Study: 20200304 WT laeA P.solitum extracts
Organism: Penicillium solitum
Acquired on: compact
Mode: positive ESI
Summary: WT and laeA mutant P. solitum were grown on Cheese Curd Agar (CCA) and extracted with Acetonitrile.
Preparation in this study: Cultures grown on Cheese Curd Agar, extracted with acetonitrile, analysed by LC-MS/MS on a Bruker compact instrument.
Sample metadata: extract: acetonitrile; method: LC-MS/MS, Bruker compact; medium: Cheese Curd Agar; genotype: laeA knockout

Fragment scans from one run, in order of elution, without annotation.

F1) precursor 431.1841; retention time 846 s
95.036, 3
190.018, 2
243.067, 3
311.299, 14
312.293, 4
316.130, 3
317.126, 6
345.211, 2
367.245, 2
429.260, 6
429.321, 100

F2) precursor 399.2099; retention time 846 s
95.085, 41
97.101, 22
100.079, 70
109.104, 27
115.968, 43
120.076, 22
120.987, 33
131.003, 26
151.030, 22
156.138, 95
157.140, 39
170.009, 29
179.122, 28
186.017, 26
190.048, 22
210.091, 44
229.100, 27
235.919, 22
243.072, 48
244.092, 25
279.218, 24
283.261, 100
287.094, 49
288.114, 33
300.149, 31
311.305, 67
361.294, 24
397.325, 27

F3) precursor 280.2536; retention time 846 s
95.086, 100
97.065, 61
97.102, 86
98.101, 7
100.076, 61
105.071, 12
107.086, 52
109.101, 47
110.102, 11
111.080, 36
111.117, 30
114.091, 35
114.124, 8
119.086, 14
121.104, 53
123.114, 8
125.096, 13
128.105, 11
134.096, 6
135.117, 19
139.116, 7
147.116, 17
149.027, 16
149.132, 8
153.129, 9
161.130, 7
184.205, 7
240.266, 14

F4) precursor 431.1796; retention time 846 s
139.117, 2
172.001, 3
173.035, 3
279.990, 2
311.297, 12
312.301, 5
317.135, 3
321.211, 2
325.255, 2
429.317, 100

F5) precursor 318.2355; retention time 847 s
127.144, 14
185.116, 15
190.031, 13
227.061, 13
235.868, 13
279.234, 16
316.226, 100
316.283, 19

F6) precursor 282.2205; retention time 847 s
95.087, 76
96.088, 13
97.065, 51
97.102, 74
98.102, 8
99.079, 6
100.075, 51
100.112, 10
105.070, 14
107.085, 43
108.090, 8
109.102, 40
111.081, 31
111.118, 10
114.092, 28
119.087, 8
121.101, 35
123.118, 7
125.096, 17
128.106, 10
134.096, 100
135.113, 18
139.111, 9
149.133, 7
210.128, 9
211.134, 15
240.269, 14
282.222, 35

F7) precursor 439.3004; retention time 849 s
96.091, 10
121.061, 7
121.097, 7
125.097, 7
126.053, 8
141.123, 7
142.096, 9
149.022, 9
163.004, 8
166.938, 7
181.008, 10
181.084, 18
195.043, 8
197.027, 9
210.035, 8
219.065, 9
245.087, 8
253.069, 11
253.102, 8
256.154, 8
272.805, 7
282.128, 8
329.099, 9
363.234, 8
399.223, 8
437.195, 100
437.324, 10
439.299, 36

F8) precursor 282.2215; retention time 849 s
95.086, 83
96.087, 12
97.066, 54
97.101, 100
98.103, 13
100.077, 69
100.111, 7
105.071, 13
107.086, 65
109.101, 28
111.081, 32
111.118, 14
114.092, 39
114.128, 8
119.086, 8
121.101, 54
123.118, 10
125.095, 20
128.107, 14
134.096, 92
135.104, 13
135.117, 18
139.112, 11
142.124, 7
210.130, 16
211.135, 11
240.267, 24
282.222, 41

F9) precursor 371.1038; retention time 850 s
95.088, 7
101.078, 8
148.073, 7
149.050, 18
151.039, 9
153.018, 10
158.014, 7
167.060, 10
207.215, 8
266.998, 40
267.038, 7
268.003, 22
268.977, 11
269.982, 8
278.247, 10
281.049, 29
283.260, 13
285.007, 45
286.017, 9
287.015, 7
299.060, 23
300.061, 9
303.018, 8
324.329, 71
325.326, 20
368.422, 42
369.303, 33
369.431, 100

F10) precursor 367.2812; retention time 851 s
99.046, 20
113.973, 19
114.968, 30
116.978, 21
152.988, 19
155.008, 28
157.021, 26
166.987, 20
172.987, 28
173.032, 21
174.989, 24
198.878, 22
198.994, 20
215.922, 20
226.904, 19
256.265, 20
267.003, 29
281.048, 25
285.003, 40
299.069, 39
309.138, 20
313.243, 21
324.321, 100
325.322, 20
325.357, 38
338.338, 22
339.243, 20
367.283, 79

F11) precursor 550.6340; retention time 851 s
120.088, 1
149.042, 1
196.031, 1
207.035, 4
223.065, 43
224.064, 2
225.045, 13
262.956, 1
266.999, 6
267.996, 1
270.287, 2
281.050, 16
285.009, 13
297.084, 3
297.117, 1
299.020, 1
299.061, 16
341.013, 2
355.070, 40
355.174, 1
356.070, 2
357.049, 1
359.026, 3
363.349, 1
371.100, 4
371.156, 1
373.083, 2
550.632, 100

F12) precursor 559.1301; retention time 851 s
133.083, 1
203.128, 1
208.026, 1
209.023, 1
223.068, 5
224.066, 3
225.057, 6
226.059, 2
270.000, 1
281.051, 3
282.066, 1
282.286, 2
283.048, 3
284.046, 2
285.006, 1
286.008, 1
287.016, 2
288.006, 2
289.008, 1
299.069, 1
300.068, 2
301.060, 2
355.073, 1
356.069, 5
357.068, 7
358.070, 3
359.069, 3
559.131, 100

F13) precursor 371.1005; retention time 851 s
109.102, 12
133.014, 9
147.064, 12
149.046, 42
207.026, 9
225.049, 11
267.000, 100
268.002, 27
268.039, 8
268.976, 29
278.968, 7
278.991, 9
281.060, 46
282.050, 12
283.038, 24
285.011, 86
286.013, 15
287.010, 10
299.064, 60
300.057, 14
301.061, 12
324.332, 29
325.336, 9
368.425, 22
368.456, 14
369.294, 32
369.330, 11
369.427, 61

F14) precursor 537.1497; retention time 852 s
147.068, 9
215.125, 10
223.063, 59
223.104, 11
224.110, 14
225.045, 12
225.065, 15
227.047, 12
256.261, 27
257.240, 9
261.102, 10
267.005, 36
268.002, 33
281.056, 28
281.091, 10
284.296, 41
285.013, 44
286.018, 11
297.121, 11
299.079, 15
311.292, 19
339.120, 10
355.068, 100
356.077, 31
357.057, 20
372.097, 11
379.031, 10
408.250, 12

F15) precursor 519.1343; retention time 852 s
147.067, 14
149.045, 19
149.071, 4
151.050, 3
165.072, 3
167.057, 5
221.089, 3
223.069, 5
239.096, 3
280.913, 3
281.048, 22
282.051, 7
285.006, 3
299.064, 28
300.069, 5
301.068, 3
309.924, 3
318.244, 4
326.963, 6
327.965, 6
344.980, 6
345.973, 5
359.038, 4
414.190, 3
415.039, 3
472.346, 3
517.375, 100
517.479, 6

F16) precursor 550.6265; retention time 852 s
119.081, 1
129.985, 1
155.017, 1
165.088, 1
207.039, 4
223.064, 51
225.042, 12
239.052, 1
241.072, 2
267.000, 11
281.054, 14
285.011, 14
297.089, 4
298.350, 2
299.064, 21
339.033, 1
341.023, 2
341.061, 1
355.073, 52
355.191, 1
356.067, 2
357.054, 1
359.035, 3
371.101, 4
373.074, 2
519.988, 1
548.693, 1
550.631, 100

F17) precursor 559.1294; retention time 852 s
133.083, 1
139.120, 1
208.040, 1
223.064, 2
224.064, 4
225.060, 6
266.991, 1
271.002, 1
281.050, 1
282.057, 2
283.051, 3
285.011, 2
287.013, 4
288.010, 2
289.005, 1
299.078, 2
300.060, 3
301.057, 3
333.142, 2
355.070, 1
356.067, 3
357.062, 3
357.093, 2
358.074, 5
358.105, 2
359.061, 2
557.367, 2
559.134, 100

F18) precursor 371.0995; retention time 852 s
95.086, 12
149.021, 10
149.045, 42
149.072, 15
168.061, 11
171.014, 12
184.911, 14
254.119, 11
265.020, 16
267.000, 71
267.998, 18
268.983, 23
270.979, 12
281.053, 64
282.061, 17
283.263, 22
285.009, 81
286.006, 24
287.009, 17
299.065, 51
300.065, 20
301.055, 11
324.331, 75
325.327, 28
326.331, 11
368.426, 47
369.296, 56
369.430, 100

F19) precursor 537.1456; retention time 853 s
106.948, 36
133.084, 29
164.155, 24
167.042, 24
223.059, 88
224.073, 30
225.044, 37
256.264, 36
257.269, 36
267.000, 26
281.050, 83
282.286, 26
283.265, 54
284.289, 31
285.014, 91
297.103, 25
299.063, 34
311.302, 43
318.827, 24
341.034, 26
355.070, 100
355.114, 30
356.061, 34
357.065, 36
408.786, 44
408.896, 26
412.692, 24
535.329, 29

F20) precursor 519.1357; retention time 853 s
108.087, 2
147.064, 5
149.044, 4
149.087, 2
167.055, 2
181.089, 2
187.015, 2
214.152, 2
225.063, 2
281.050, 8
283.050, 2
299.068, 3
326.958, 4
327.975, 3
344.976, 2
415.222, 2
416.054, 2
517.373, 100

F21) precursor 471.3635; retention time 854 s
109.113, 3
113.134, 3
133.092, 5
140.977, 3
147.061, 3
147.079, 3
167.107, 5
167.991, 3
170.045, 3
189.004, 3
197.982, 3
202.158, 3
216.052, 3
219.167, 3
223.212, 3
254.985, 4
275.936, 3
278.214, 3
284.131, 4
293.018, 4
313.202, 4
326.307, 3
327.792, 3
348.211, 3
381.821, 4
429.925, 4
469.315, 8
471.367, 100

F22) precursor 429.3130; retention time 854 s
95.087, 1
119.085, 3
121.102, 1
127.112, 2
135.078, 1
139.110, 3
167.104, 11
171.007, 1
172.003, 1
185.122, 2
186.012, 1
189.013, 8
190.018, 1
200.045, 1
209.087, 1
301.138, 9
302.143, 1
309.286, 2
311.296, 11
312.305, 3
315.122, 8
316.120, 2
380.424, 1
427.245, 10
427.298, 5
427.326, 4
427.361, 2
429.319, 100

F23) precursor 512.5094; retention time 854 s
133.094, 2
228.229, 9
229.244, 4
256.266, 100
257.271, 13
274.277, 7
283.267, 65
284.269, 16
285.267, 4
311.294, 10
312.299, 2
331.244, 2
363.801, 2
373.440, 2
403.114, 2
425.239, 3
497.223, 3
512.511, 54

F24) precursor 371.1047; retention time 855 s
95.083, 11
96.083, 9
113.974, 8
119.044, 7
126.967, 10
132.101, 10
145.052, 7
149.042, 10
158.096, 7
163.003, 8
170.014, 9
185.113, 7
198.054, 10
212.988, 7
267.003, 16
268.005, 12
269.995, 7
281.054, 11
283.021, 8
283.268, 19
285.007, 16
287.001, 8
299.053, 18
324.328, 95
325.337, 29
368.431, 53
369.307, 73
369.429, 100

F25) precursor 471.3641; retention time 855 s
101.061, 3
109.099, 3
113.961, 3
129.987, 5
133.080, 3
171.998, 3
172.951, 3
219.172, 5
219.951, 3
226.950, 3
251.163, 3
256.069, 3
265.240, 3
301.158, 4
314.160, 3
316.238, 5
329.173, 3
331.192, 3
334.232, 3
370.147, 3
372.174, 3
405.359, 3
410.168, 3
417.334, 3
429.272, 6
469.240, 3
469.395, 3
471.367, 100

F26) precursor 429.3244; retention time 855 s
95.087, 1
119.085, 2
127.113, 6
135.086, 2
139.038, 1
139.118, 2
167.103, 7
167.129, 1
171.017, 1
172.022, 1
185.115, 1
186.044, 2
189.017, 7
301.140, 8
309.216, 1
309.274, 2
310.321, 1
311.295, 14
312.302, 3
315.120, 11
315.169, 2
316.129, 2
320.238, 1
384.292, 1
427.250, 6
427.331, 7
427.365, 4
429.319, 100

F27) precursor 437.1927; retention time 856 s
95.087, 43
97.971, 32
113.976, 42
116.969, 35
126.967, 48
127.990, 39
140.068, 41
141.958, 100
149.023, 38
155.020, 34
159.971, 50
168.032, 36
176.007, 44
184.886, 45
188.013, 50
189.005, 33
199.030, 38
200.084, 33
201.020, 37
209.087, 41
212.046, 31
214.184, 39
269.099, 32
303.117, 45
313.158, 37
313.180, 36
331.176, 48
370.968, 36

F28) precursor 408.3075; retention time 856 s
95.039, 10
101.062, 12
111.080, 10
112.111, 13
121.108, 13
123.072, 11
126.980, 13
136.071, 21
136.086, 11
138.993, 11
146.961, 14
149.020, 17
150.094, 18
151.091, 11
152.097, 10
178.126, 42
179.146, 11
198.995, 10
221.065, 10
222.177, 12
223.109, 10
250.178, 75
251.187, 35
275.728, 11
364.267, 13
370.177, 11
406.261, 100
406.371, 10

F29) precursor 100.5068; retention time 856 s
95.010, 8
97.011, 100
97.950, 5
98.000, 21
98.961, 48

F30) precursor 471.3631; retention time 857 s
95.082, 2
109.111, 2
113.099, 3
121.064, 3
121.082, 2
129.985, 2
146.921, 2
149.090, 2
183.998, 2
184.892, 3
185.996, 2
186.045, 2
189.015, 3
195.095, 2
209.135, 2
217.872, 2
224.961, 2
226.067, 4
252.060, 2
274.037, 2
302.244, 2
357.140, 2
450.200, 2
451.269, 2
469.269, 3
469.308, 5
469.513, 2
471.367, 100

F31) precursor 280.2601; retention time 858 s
95.085, 100
96.088, 11
97.066, 59
97.102, 80
100.076, 50
100.110, 10
105.070, 21
107.086, 34
108.088, 6
109.102, 39
110.102, 8
111.082, 36
111.116, 20
114.091, 28
119.085, 7
121.102, 39
123.116, 13
125.098, 12
128.105, 11
133.102, 7
134.098, 8
135.117, 15
139.110, 19
142.122, 10
142.165, 8
149.022, 7
149.134, 6
240.268, 10

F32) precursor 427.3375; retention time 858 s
121.105, 11
132.979, 4
138.061, 4
139.113, 7
167.102, 17
168.103, 8
169.990, 4
172.007, 5
173.129, 4
174.004, 4
184.025, 4
185.115, 5
185.149, 5
189.016, 10
190.016, 6
200.043, 7
229.062, 4
245.094, 4
301.140, 28
302.149, 8
311.294, 10
315.121, 24
316.125, 7
385.168, 5
425.214, 5
425.280, 5
425.314, 4
427.342, 100

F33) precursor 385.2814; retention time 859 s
97.104, 16
104.054, 19
114.964, 13
116.051, 20
121.065, 18
123.120, 17
135.115, 16
140.986, 13
151.114, 18
158.020, 26
167.067, 15
169.115, 14
170.006, 20
171.028, 13
172.111, 18
185.995, 17
198.036, 43
198.138, 16
201.940, 20
214.159, 100
215.162, 13
294.325, 30
310.299, 14
318.242, 20
318.325, 16
319.243, 14
326.306, 15
383.268, 17

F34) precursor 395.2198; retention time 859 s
116.976, 56
130.997, 30
140.000, 21
142.998, 27
145.015, 23
152.997, 27
157.017, 30
158.996, 91
160.968, 22
160.988, 23
167.037, 34
169.004, 23
169.034, 28
170.996, 36
173.011, 53
174.990, 100
176.983, 43
177.009, 46
181.051, 26
184.983, 60
185.011, 37
187.002, 41
189.007, 78
191.020, 26
198.998, 56
199.027, 36
209.083, 31
311.158, 24

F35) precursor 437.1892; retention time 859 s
116.971, 7
141.956, 7
158.995, 10
159.966, 5
170.997, 12
173.015, 16
175.008, 5
177.013, 7
181.075, 5
184.982, 5
185.018, 8
187.024, 11
188.004, 6
189.003, 10
191.024, 5
199.002, 6
199.030, 7
202.026, 6
203.027, 7
213.038, 7
217.029, 6
303.119, 11
313.163, 15
331.189, 6
333.173, 6
349.177, 6
352.180, 6
437.193, 100

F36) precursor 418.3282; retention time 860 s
97.100, 81
107.050, 42
109.111, 47
119.082, 47
120.092, 53
121.114, 44
122.081, 66
127.115, 53
139.076, 40
147.011, 46
151.041, 45
158.016, 44
178.006, 39
184.027, 43
186.019, 46
231.249, 46
293.137, 72
297.269, 74
302.255, 100
303.246, 50
319.254, 40
349.162, 40
351.242, 43
352.261, 42
363.263, 55
399.197, 42
415.332, 40
418.334, 65

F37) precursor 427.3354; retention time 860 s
95.089, 4
105.072, 5
109.102, 8
113.096, 4
121.099, 4
127.111, 15
130.162, 4
139.110, 13
142.955, 4
167.106, 23
170.011, 5
171.002, 7
174.005, 8
185.115, 5
186.023, 5
189.018, 12
190.015, 7
198.045, 5
203.125, 4
228.911, 3
301.142, 9
303.178, 4
304.194, 4
311.294, 17
315.124, 20
316.120, 8
425.318, 6
427.339, 100

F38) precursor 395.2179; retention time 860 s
116.980, 44
126.977, 16
131.000, 23
140.997, 18
145.017, 18
154.996, 16
157.032, 15
158.995, 63
160.992, 24
167.013, 16
169.002, 16
170.995, 42
173.011, 67
174.990, 100
176.985, 27
177.007, 21
181.054, 35
184.984, 92
185.006, 66
186.980, 18
187.013, 24
189.008, 47
191.002, 33
191.018, 29
195.067, 18
199.000, 42
201.029, 20
213.037, 16

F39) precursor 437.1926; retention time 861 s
116.972, 9
126.969, 8
158.995, 12
159.029, 6
167.031, 9
169.033, 6
170.996, 8
173.007, 20
174.991, 18
177.003, 8
185.007, 10
187.006, 9
187.030, 16
189.005, 17
189.026, 8
191.003, 7
193.021, 6
199.023, 17
201.002, 6
203.023, 13
209.083, 8
313.171, 18
314.167, 6
315.166, 9
331.183, 11
332.178, 8
333.174, 8
437.195, 100

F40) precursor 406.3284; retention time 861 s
95.037, 5
103.072, 5
108.041, 7
111.116, 5
119.090, 5
122.060, 8
125.102, 5
127.114, 19
145.124, 5
148.982, 9
149.023, 29
150.029, 6
151.146, 5
165.017, 100
166.028, 5
178.121, 6
192.134, 7
206.156, 12
221.174, 10
250.180, 28
273.266, 6
293.136, 7
305.158, 5
317.231, 5
336.242, 8
338.285, 5
349.226, 5
350.228, 6

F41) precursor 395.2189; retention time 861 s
116.972, 73
126.969, 69
131.001, 51
142.999, 31
145.016, 22
152.995, 21
153.020, 19
155.037, 24
156.984, 26
157.015, 20
158.997, 62
160.990, 26
169.012, 24
170.995, 57
173.010, 84
174.990, 100
176.983, 32
177.007, 25
184.984, 68
185.011, 84
186.982, 21
189.005, 68
191.000, 26
199.004, 36
199.027, 54
200.994, 19
201.015, 20
209.086, 19

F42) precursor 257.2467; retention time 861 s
95.088, 25
96.083, 9
97.060, 9
97.104, 10
99.975, 11
100.078, 18
102.092, 100
103.071, 11
107.083, 9
108.083, 14
109.100, 20
110.066, 11
111.081, 11
115.963, 10
116.105, 19
116.988, 15
126.982, 12
128.103, 12
128.965, 15
130.118, 10
144.135, 9
145.140, 10
149.130, 19
157.983, 14
169.877, 10
178.095, 13
184.990, 9
215.874, 8

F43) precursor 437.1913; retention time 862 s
141.957, 7
145.014, 5
158.995, 11
169.051, 4
171.004, 4
173.010, 14
173.048, 4
175.003, 11
177.006, 8
184.980, 6
185.007, 9
186.982, 4
187.007, 8
189.009, 8
191.004, 5
191.024, 8
199.024, 9
200.998, 6
201.025, 5
203.010, 4
213.041, 6
257.096, 5
303.125, 10
313.162, 15
315.171, 7
331.180, 9
349.191, 6
437.193, 100

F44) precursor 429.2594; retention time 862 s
111.118, 5
119.083, 5
120.082, 24
127.115, 10
135.078, 4
139.112, 7
140.126, 5
166.085, 13
167.108, 15
168.107, 6
169.122, 5
170.012, 5
171.016, 5
172.004, 5
189.017, 15
205.006, 8
257.097, 4
301.151, 9
309.286, 6
311.294, 28
312.300, 9
315.083, 4
315.123, 21
317.138, 5
427.247, 17
427.339, 100
427.431, 6
429.264, 5

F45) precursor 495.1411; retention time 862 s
142.064, 5
177.110, 4
200.098, 4
205.927, 3
218.078, 4
220.061, 3
224.916, 3
238.970, 3
243.119, 4
254.935, 4
268.951, 4
278.973, 5
279.932, 3
282.959, 5
290.991, 4
300.962, 3
301.976, 5
302.995, 3
310.986, 4
313.000, 3
317.044, 3
319.971, 3
341.012, 3
353.030, 3
385.089, 3
413.091, 3
493.322, 100
493.434, 5

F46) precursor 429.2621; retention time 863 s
120.085, 3
166.085, 4
185.117, 2
203.131, 4
301.139, 11
302.142, 2
311.299, 4
315.119, 6
316.127, 2
317.131, 3
427.245, 100
427.341, 33
429.267, 26

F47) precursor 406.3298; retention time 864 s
109.105, 10
112.047, 6
125.093, 6
127.111, 6
136.079, 7
137.086, 9
142.059, 24
149.020, 20
150.020, 6
157.023, 6
159.121, 7
165.018, 100
166.021, 10
171.056, 6
175.128, 6
180.073, 6
196.112, 6
200.937, 6
213.931, 6
221.991, 6
243.075, 7
293.145, 8
336.237, 7
339.175, 8
360.890, 6
364.224, 7
367.131, 6
404.232, 11

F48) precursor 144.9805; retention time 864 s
100.957, 4
103.957, 49
105.953, 9
116.963, 2
116.980, 2
121.966, 100
122.972, 8
123.964, 30
126.971, 6
131.962, 79
132.971, 5
133.965, 16
134.960, 7
135.982, 11
137.976, 11

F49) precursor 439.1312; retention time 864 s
98.928, 5
109.028, 5
113.977, 5
116.051, 7
118.970, 5
129.969, 5
129.993, 6
132.099, 5
152.026, 6
159.966, 5
160.033, 6
165.019, 5
168.974, 8
170.015, 10
171.036, 6
195.995, 5
226.995, 5
280.120, 5
297.136, 5
303.110, 5
333.170, 6
335.901, 6
336.174, 5
350.202, 6
352.236, 5
416.173, 5
437.192, 100
437.262, 22

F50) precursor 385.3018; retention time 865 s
97.100, 15
113.108, 15
116.052, 37
121.098, 13
130.156, 13
143.086, 17
157.008, 13
166.089, 12
170.046, 13
171.043, 15
172.000, 15
188.019, 13
188.999, 12
193.036, 14
194.155, 14
199.039, 11
201.014, 14
201.091, 14
214.157, 12
228.068, 12
232.011, 18
265.138, 13
271.264, 12
274.004, 13
278.109, 13
324.320, 15
328.090, 16
383.313, 100

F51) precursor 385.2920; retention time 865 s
95.087, 3
102.091, 3
116.057, 4
128.071, 2
167.056, 3
167.989, 2
168.055, 2
172.101, 2
173.156, 2
174.003, 2
177.017, 2
184.006, 4
184.021, 4
186.039, 2
195.080, 2
201.938, 2
204.145, 2
214.037, 2
214.155, 2
220.078, 2
225.050, 2
226.091, 2
228.987, 2
237.116, 2
284.332, 2
287.969, 2
383.311, 18
385.292, 100
